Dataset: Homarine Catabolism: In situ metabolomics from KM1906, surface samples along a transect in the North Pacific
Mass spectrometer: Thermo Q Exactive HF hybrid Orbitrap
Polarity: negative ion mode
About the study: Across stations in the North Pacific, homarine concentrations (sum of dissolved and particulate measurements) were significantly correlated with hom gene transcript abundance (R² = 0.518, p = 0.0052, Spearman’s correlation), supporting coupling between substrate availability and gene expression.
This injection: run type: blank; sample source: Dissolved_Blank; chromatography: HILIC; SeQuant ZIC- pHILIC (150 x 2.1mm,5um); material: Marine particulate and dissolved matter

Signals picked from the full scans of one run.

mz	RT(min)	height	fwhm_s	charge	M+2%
91.029	20.91	7.4e5	14	-	-
122.035	20.91	4.1e5	8	-	-
120.056	20.91	4.1e5	17	-	-
105.045	20.91	3.9e5	6	-	-
118.040	20.91	3.2e5	4	-	-
61.017	21.00	4.1e5	7	-	-
61.987	21.03	1.2e6	7	-	-
61.987	21.09	1.2e6	4	-	-
61.987	21.19	1.2e6	6	-	-
83.024	21.19	1.2e6	10	-	-
211.912	21.26	3.2e5	10	-	-
61.017	21.28	7.2e5	9	-	-
83.024	21.37	1.4e6	12	-	-
82.029	21.37	5.4e5	7	-	-
163.062	21.37	4.5e5	8	-	-
61.987	21.39	1.3e6	14	-	-
91.029	21.39	6.7e5	25	-	-
148.051	21.39	5.3e5	17	-	-
122.035	21.39	3.9e5	10	-	-
61.017	21.45	4.8e5	10	-	-
61.987	21.46	1.2e6	7	-	-
61.987	21.64	1.3e6	16	-	-
61.996	21.64	9.1e5	120	-	-
214.080	21.64	5.7e5	248	-	-
210.059	21.64	5.1e5	18	-	-
141.000	21.64	4.2e5	134	-	-
93.033	21.67	3.3e5	351	-	-
61.018	21.70	3.2e5	18	-	-
101.060	21.73	3.8e5	27	-	-
211.912	21.79	3.5e5	4	-	-
91.029	21.80	8.1e5	6	-	-
122.035	21.80	4.6e5	5	-	-
115.075	21.85	6.8e5	77	-	-
86.024	21.85	3.2e5	24	-	-
61.987	21.91	1.3e6	12	-	-
122.035	21.91	6.0e5	7	-	-
110.035	21.91	3.9e5	14	-	-
95.024	21.91	3.9e5	14	-	-
68.013	21.93	8.4e5	21	-	-
76.969	21.93	7.0e5	21	-	-
82.029	21.93	5.4e5	21	-	-
65.013	21.93	4.8e5	14	-	-
75.008	21.93	3.5e5	51	-	-
106.040	21.96	5.7e6	21	-	-
109.040	21.96	2.0e6	21	-	-
83.024	21.96	1.5e6	5	-	-
91.029	21.96	1.1e6	9	-	-
80.964	21.96	5.5e5	16	-	-
92.024	21.96	5.4e5	20	-	-
81.045	21.96	3.6e5	14	-	-
123.055	21.96	3.3e5	12	-	-
